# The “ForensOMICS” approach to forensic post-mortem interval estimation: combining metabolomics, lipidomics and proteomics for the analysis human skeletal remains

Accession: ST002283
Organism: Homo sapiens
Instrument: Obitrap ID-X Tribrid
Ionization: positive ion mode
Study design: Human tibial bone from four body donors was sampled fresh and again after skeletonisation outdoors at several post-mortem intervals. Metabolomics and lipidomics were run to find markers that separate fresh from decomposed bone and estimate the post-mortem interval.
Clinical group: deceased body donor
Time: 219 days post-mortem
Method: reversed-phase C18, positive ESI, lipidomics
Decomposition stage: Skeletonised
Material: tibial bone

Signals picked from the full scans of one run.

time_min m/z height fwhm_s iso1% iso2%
5.92 612.506 3.1e5 11 - -
5.92 379.363 3.0e5 15 - -
5.92 531.389 2.8e5 10 - -
5.92 966.696 2.7e5 3 - -
5.92 950.727 2.5e5 6 - -
5.92 740.040 2.5e5 3 - -
5.92 492.867 2.5e5 8 - -
5.92 994.751 2.4e5 9 - -
5.92 1069.694 2.4e5 6 - -
5.92 849.601 2.3e5 15 - -
5.92 718.027 2.3e5 13 - -
5.92 651.988 2.2e5 11 - -
5.92 696.014 2.2e5 10 - -
5.92 908.652 2.1e5 8 - -
5.92 708.489 2.1e5 5 - -
5.92 552.485 2.1e5 11 - -
5.92 379.313 2.1e5 4 - -
5.92 931.638 2.0e5 15 - -
5.92 514.880 2.0e5 7 - -
5.92 793.568 1.9e5 7 - -
5.92 534.723 1.9e5 19 - -
5.92 365.347 1.8e5 10 - -
5.95 673.561 4.6e5 8 - -
5.95 923.640 4.2e5 12 - -
5.95 1053.772 4.1e5 10 - -
5.95 807.678 3.4e5 7 - -
5.95 651.486 2.8e5 11 - -
5.95 666.469 2.4e5 27 - -
5.95 806.079 2.3e5 5 - -
5.95 630.478 2.3e5 10 - -
5.95 823.078 2.2e5 7 - -
5.95 575.415 2.2e5 23 - -
5.95 774.560 1.9e5 9 - -
5.96 504.369 1.9e5 17 - -
5.96 630.513 1.8e5 6 - -
5.98 806.675 6.5e5 6 - -
5.98 844.087 6.3e5 13 22 -
5.98 717.523 5.4e5 10 - -
5.98 568.736 4.2e5 7 - -
5.98 432.282 4.0e5 8 - -
